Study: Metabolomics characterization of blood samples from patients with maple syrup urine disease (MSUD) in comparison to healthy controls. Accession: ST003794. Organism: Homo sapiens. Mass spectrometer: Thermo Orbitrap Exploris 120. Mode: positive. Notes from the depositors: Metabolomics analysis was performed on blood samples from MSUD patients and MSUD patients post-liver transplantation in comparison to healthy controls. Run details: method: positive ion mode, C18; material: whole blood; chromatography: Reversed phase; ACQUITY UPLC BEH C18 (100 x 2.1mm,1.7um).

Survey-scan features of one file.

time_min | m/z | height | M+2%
5.25 | 151.068 | 9.2e5 | -
5.25 | 142.053 | 8.9e5 | -
5.27 | 140.028 | 9.8e5 | -
5.27 | 89.507 | 8.5e5 | -
5.27 | 149.043 | 7.9e5 | -
5.27 | 223.153 | 7.8e5 | -
5.28 | 95.546 | 2.6e6 | -
5.28 | 425.223 | 7.8e5 | -
5.30 | 83.086 | 6.2e6 | -
5.30 | 92.053 | 2.5e6 | -
5.30 | 92.043 | 1.2e6 | -
5.30 | 170.057 | 1.1e6 | -
5.31 | 71.030 | 3.7e6 | -
5.31 | 117.991 | 3.5e6 | -
5.31 | 221.942 | 7.7e5 | -
5.32 | 118.035 | 1.9e6 | -
5.32 | 129.023 | 1.6e6 | -
5.32 | 252.108 | 9.0e5 | -
5.32 | 94.049 | 1.3e6 | -
5.32 | 152.032 | 1.1e6 | -
5.32 | 208.954 | 7.9e5 | -
5.33 | 90.055 | 1.2e6 | -
5.34 | 102.092 | 1.4e7 | -
5.34 | 94.028 | 1.5e6 | -
5.34 | 97.992 | 9.3e5 | -
5.35 | 203.129 | 9.0e5 | -
5.35 | 145.017 | 7.9e5 | -
5.36 | 263.027 | 1.2e6 | -
5.36 | 103.054 | 8.3e5 | -
5.37 | 397.279 | 7.9e6 | -
5.37 | 436.238 | 1.0e6 | -
5.37 | 200.164 | 9.4e5 | -
5.38 | 74.033 | 6.2e6 | -
5.38 | 210.128 | 2.3e6 | -
5.39 | 419.260 | 1.4e7 | -
5.39 | 91.543 | 7.5e6 | -
5.39 | 167.013 | 2.1e6 | -
5.39 | 190.101 | 1.1e6 | -
5.39 | 174.185 | 1.2e6 | -
5.39 | 181.107 | 9.4e5 | -
5.39 | 161.082 | 9.1e5 | -
5.40 | 170.063 | 2.8e6 | -
5.40 | 89.060 | 1.0e6 | -
5.41 | 435.234 | 3.4e6 | -
5.41 | 146.030 | 2.5e6 | -
5.41 | 84.038 | 2.2e6 | -
5.41 | 262.031 | 1.2e6 | -
5.41 | 145.009 | 1.0e6 | -
5.41 | 72.028 | 8.1e5 | -
5.42 | 173.078 | 9.8e5 | -
5.42 | 416.311 | 9.1e5 | -
5.42 | 306.263 | 2.5e6 | -
5.42 | 113.076 | 1.3e6 | -
5.44 | 299.945 | 8.0e5 | -
5.44 | 209.080 | 8.0e5 | -
5.45 | 317.189 | 6.8e6 | -
5.45 | 170.059 | 1.0e6 | -
5.45 | 176.032 | 7.9e5 | -
5.46 | 140.055 | 6.7e6 | -
5.46 | 83.015 | 3.2e6 | -
5.46 | 142.053 | 1.1e6 | -
5.46 | 170.107 | 1.1e6 | -
5.46 | 83.039 | 9.7e6 | -
5.46 | 88.076 | 7.0e6 | -
5.47 | 197.079 | 7.9e5 | -
5.48 | 101.025 | 2.7e6 | -
5.48 | 219.984 | 8.6e5 | -
5.49 | 104.061 | 3.9e6 | -
5.49 | 463.286 | 1.0e6 | -
5.49 | 145.001 | 8.8e5 | -
5.49 | 83.036 | 1.9e6 | -
5.49 | 79.042 | 1.1e6 | -
5.50 | 147.050 | 1.1e7 | -
5.50 | 130.017 | 6.5e6 | -
5.50 | 84.067 | 2.6e6 | -
5.50 | 151.043 | 1.3e6 | -
5.50 | 194.117 | 1.2e6 | -
5.50 | 245.958 | 9.0e5 | -
5.50 | 84.045 | 8.1e5 | -
5.51 | 104.061 | 3.2e6 | -
5.51 | 151.028 | 1.5e6 | -
5.51 | 139.028 | 1.0e6 | -
5.52 | 104.563 | 1.2e6 | -
5.52 | 198.061 | 8.3e5 | -
5.53 | 275.119 | 2.2e6 | -
5.53 | 95.049 | 1.3e6 | -
5.53 | 233.968 | 1.5e6 | -
5.53 | 103.095 | 1.1e6 | -
5.53 | 287.045 | 9.3e5 | -
5.53 | 205.058 | 8.9e5 | -
5.54 | 150.047 | 9.0e5 | -
5.55 | 190.074 | 1.5e6 | -
5.55 | 143.048 | 1.0e6 | -
5.55 | 309.974 | 7.9e5 | -
5.56 | 160.551 | 1.2e6 | -
5.56 | 74.097 | 1.0e6 | -
5.56 | 271.976 | 9.1e5 | -
5.56 | 92.043 | 8.5e5 | -
5.56 | 228.178 | 8.3e5 | -
5.56 | 88.112 | 1.4e7 | -
